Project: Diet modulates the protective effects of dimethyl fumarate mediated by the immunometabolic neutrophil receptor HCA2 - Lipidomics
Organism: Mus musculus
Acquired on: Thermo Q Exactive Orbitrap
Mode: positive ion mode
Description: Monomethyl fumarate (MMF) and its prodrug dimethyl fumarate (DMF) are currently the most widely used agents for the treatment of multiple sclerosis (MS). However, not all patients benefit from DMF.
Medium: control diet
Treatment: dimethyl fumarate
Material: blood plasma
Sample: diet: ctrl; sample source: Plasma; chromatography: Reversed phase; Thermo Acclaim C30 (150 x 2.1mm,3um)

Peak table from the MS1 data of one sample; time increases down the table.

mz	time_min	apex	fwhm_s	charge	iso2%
892.5580	11.93	1.2e6	26	-	-
829.6037	11.93	1.2e6	26	1	-
916.5999	11.93	9.6e5	34	1	-
1106.5515	11.93	5.3e5	25	1	-
1194.3907	11.93	5.2e5	15	2	-
856.5432	11.93	4.5e5	12	-	-
1580.1989	11.98	1.6e6	18	1	54
1636.2274	11.98	1.4e6	29	1	40
872.6535	11.98	1.3e6	16	1	19
1558.2159	11.98	1.2e6	15	1	-
848.6523	11.98	9.4e5	20	-	-
764.6186	11.98	7.1e5	18	1	-
1612.2334	11.98	6.7e5	12	1	-
1207.9008	11.98	5.6e5	15	2	-
866.6553	11.98	5.0e5	15	-	-
810.5632	11.98	4.5e5	23	-	-
1568.1907	11.98	3.8e5	11	-	-
884.5739	11.98	3.8e5	15	-	-
960.5454	11.98	2.2e5	14	-	-
771.6393	12.02	1.5e6	16	-	-
1658.2087	12.02	1.4e6	29	1	73
1468.8924	12.02	1.2e6	14	1	35
1038.5608	12.02	9.4e5	34	-	-
754.5750	12.02	8.2e5	11	-	-
1490.8715	12.02	6.8e5	14	1	-
793.6214	12.02	6.5e5	22	-	-
1485.9179	12.02	5.9e5	14	-	-
639.5705	12.02	5.5e5	16	-	-
1593.2010	12.02	5.0e5	13	-	-
1246.9070	12.02	4.6e5	19	-	-
1610.2178	12.02	4.4e5	11	-	-
931.5789	12.02	3.9e5	16	1	-
840.5972	12.02	3.4e5	11	2	-
1570.2119	12.02	3.4e5	13	1	-
878.6628	12.02	3.1e5	14	-	-
1566.1779	12.02	2.9e5	31	-	-
1028.5312	12.02	2.6e5	16	-	-
894.6369	12.02	2.5e5	19	-	-
1174.5365	12.02	2.5e5	14	-	-
987.5656	12.02	2.2e5	19	-	-
914.5868	12.08	3.6e6	19	1	-
982.5744	12.08	6.2e5	16	1	-
862.5738	12.08	5.8e5	16	1	-
1050.5647	12.08	3.6e5	13	-	-
972.5442	12.08	3.2e5	17	1	-
1632.1964	12.08	3.2e5	10	1	-
1012.5471	12.08	2.8e5	20	-	-
901.5762	12.08	2.4e5	20	-	-
853.5673	12.08	2.4e5	20	-	-
836.5746	12.12	9.5e5	17	1	-
563.4653	12.12	6.5e5	13	-	-
827.6647	12.12	5.3e5	13	1	-
904.5569	12.12	4.8e5	17	1	-
883.6689	12.12	2.4e5	10	-	-
945.5605	12.12	2.3e5	11	-	-
828.5955	12.12	1.9e5	36	-	-
830.5665	12.12	1.9e5	17	-	-
850.6319	12.16	2.5e6	21	1	-
634.5414	12.16	1.3e6	17	-	-
794.5709	12.16	7.6e5	10	1	-
617.5147	12.16	6.6e5	11	1	-
804.5915	12.16	5.6e5	18	-	-
872.6139	12.16	5.3e5	25	1	-
599.5039	12.16	4.8e5	15	1	-
732.5537	12.16	2.8e5	27	-	-
746.5151	12.16	2.6e5	9	-	-
639.4968	12.20	5.1e6	15	1	11
691.5285	12.20	2.6e6	12	1	12
770.5706	12.20	2.1e6	12	1	-
702.5445	12.20	1.2e6	17	1	-
629.5513	12.20	8.4e5	15	1	-
686.5730	12.20	7.6e5	15	1	-
669.5460	12.20	5.8e5	12	1	-
792.5537	12.20	5.2e5	9	-	-
631.5663	12.20	3.5e5	21	1	-
1385.0964	12.20	3.4e5	15	-	-
655.4702	12.20	3.1e5	12	1	-
1425.0911	12.20	2.6e5	12	1	-
1635.1437	12.20	2.4e5	12	-	-
1524.1715	12.20	2.3e5	10	-	-
651.5369	12.20	2.1e5	9	-	-
1612.1585	12.20	2.0e5	15	1	-
546.4893	12.20	1.9e5	9	-	-
637.5563	12.24	4.7e6	12	1	-
800.5596	12.24	3.9e6	17	1	14
822.5392	12.24	2.8e6	12	1	-
890.5269	12.24	9.9e5	10	1	-
958.5143	12.24	7.4e5	12	1	-
1477.1216	12.24	7.1e5	15	1	43
1451.1079	12.24	6.5e5	21	1	-
804.5507	12.24	4.5e5	58	-	-
1556.1427	12.24	4.1e5	10	1	-
1026.5040	12.24	3.6e5	10	-	-
605.4543	12.24	3.0e5	10	-	-
724.5274	12.24	2.9e5	15	-	-
1490.1259	12.24	2.9e5	9	-	-
1437.1286	12.24	2.6e5	12	1	106
1335.0807	12.24	2.0e5	10	-	-
660.5571	12.27	6.8e6	14	1	12
589.4807	12.27	6.8e6	12	1	10
822.6359	12.27	6.6e6	28	1	-
958.6902	12.27	3.1e6	14	1	19
643.5303	12.27	3.0e6	14	1	11
625.5197	12.27	1.9e6	14	1	-
681.4858	12.27	1.8e6	12	1	14
589.5558	12.27	1.7e6	14	1	-
549.4881	12.27	1.3e6	12	1	-
1232.0042	12.27	7.6e5	10	1	-
584.5259	12.27	6.6e5	12	1	-
1308.0348	12.27	6.5e5	10	-	-
980.6729	12.27	4.6e5	10	1	-
770.6063	12.32	1.1e7	15	1	-
1465.1220	12.32	3.0e6	15	1	46
792.5890	12.32	2.0e6	18	1	-
844.6190	12.32	1.8e6	28	1	-
1578.1869	12.32	7.9e5	15	1	-
1389.0936	12.32	7.1e5	15	1	-
1411.1121	12.32	6.7e5	22	1	53
339.2891	12.32	6.0e5	20	-	-
728.5596	12.32	5.9e5	18	-	-
886.5904	12.32	5.9e5	23	1	-
907.5744	12.32	5.6e5	23	-	-
701.5109	12.32	4.3e5	12	-	-
1386.0994	12.32	3.8e5	15	-	-
1027.5645	12.32	2.7e5	26	-	-
890.5860	12.37	6.0e6	23	1	-
575.5034	12.37	3.4e6	16	-	-
1415.1056	12.37	3.1e6	16	1	40
984.7056	12.37	2.4e6	16	1	21
1552.1695	12.37	1.9e6	18	1	48
800.6957	12.37	1.7e6	22	1	15
605.5503	12.37	1.3e6	16	1	-
1600.2318	12.37	1.2e6	13	1	51
958.5729	12.37	9.3e5	23	-	-
1258.0199	12.37	7.7e5	12	-	-
1182.9912	12.37	5.7e5	12	-	-
823.1008	12.37	5.6e5	13	-	-
864.5076	12.37	5.5e5	16	1	-
1503.1365	12.37	3.9e5	15	1	-
880.5577	12.37	3.9e5	23	1	40
1427.1025	12.37	3.8e5	20	1	-
1596.2287	12.37	3.4e5	13	1	-
932.4985	12.37	3.3e5	16	-	-
1401.0898	12.37	3.0e5	31	1	-
1162.1974	12.37	2.9e5	13	-	-
764.5293	12.37	2.7e5	16	-	-
976.7365	12.37	2.3e5	18	-	-
1538.1544	12.37	2.3e5	18	-	-
1928.1768	12.37	1.9e5	13	-	-
774.5419	12.44	3.2e6	16	1	11
611.5414	12.44	2.6e6	16	1	-
1526.8672	12.44	1.5e6	16	1	54
796.5261	12.44	1.3e6	19	1	-
774.9291	12.44	1.3e6	16	2	-
1574.1490	12.44	1.2e6	13	1	64
1208.0049	12.44	1.1e6	13	1	-
1622.2148	12.44	1.1e6	16	1	77
1596.1301	12.44	1.0e6	13	1	-
1464.8965	12.44	1.0e6	16	1	109
1174.7359	12.44	9.2e5	16	2	-
1916.6808	12.44	6.4e5	13	-	-
1527.3706	12.44	6.3e5	16	2	-
1594.8571	12.44	6.2e5	16	1	49
2234.4602	12.44	5.6e5	13	1	100
1163.7439	12.44	5.5e5	13	2	-
1279.8250	12.44	5.4e5	10	1	-
1453.1164	12.44	5.3e5	25	1	-
1638.2481	12.44	5.1e5	16	1	-
1515.8744	12.44	5.0e5	13	2	-
859.6662	12.44	4.7e5	22	-	-
1661.2308	12.44	4.2e5	16	-	-
1618.2139	12.44	4.1e5	13	1	-
1575.5414	12.44	3.8e5	13	-	-
801.7199	12.44	3.1e5	13	-	-
1564.1648	12.44	3.1e5	22	1	-
1223.4085	12.44	2.5e5	13	-	-
748.5640	12.44	2.3e5	16	-	-
848.5423	12.44	2.3e5	42	-	-
829.6794	12.44	2.2e5	21	-	-
928.6012	12.49	1.1e6	22	1	19
888.6472	12.49	9.3e5	21	1	27
727.1630	12.49	5.6e5	12	-	-
429.0888	12.49	4.6e5	12	-	-
832.6215	12.49	4.2e5	17	-	-
1026.5620	12.49	4.0e5	26	-	-
1634.2154	12.49	3.9e5	16	1	-
908.5807	12.49	3.5e5	24	-	-
1491.1355	12.49	3.2e5	25	1	-
1612.2220	12.49	2.5e5	16	-	-
503.1077	12.53	1.1e6	12	1	-
725.1639	12.53	9.0e5	12	-	-
726.1642	12.53	7.0e5	12	-	-
959.5770	12.53	5.3e5	23	-	-
743.1961	12.53	3.8e5	12	-	-
1094.5471	12.53	2.9e5	28	-	-
766.6113	12.58	7.6e6	24	1	12
875.6234	12.58	8.8e5	11	-	-
704.5586	12.58	2.6e5	27	-	-
807.6347	12.63	9.2e6	18	1	12
848.6522	12.63	5.2e6	21	1	15
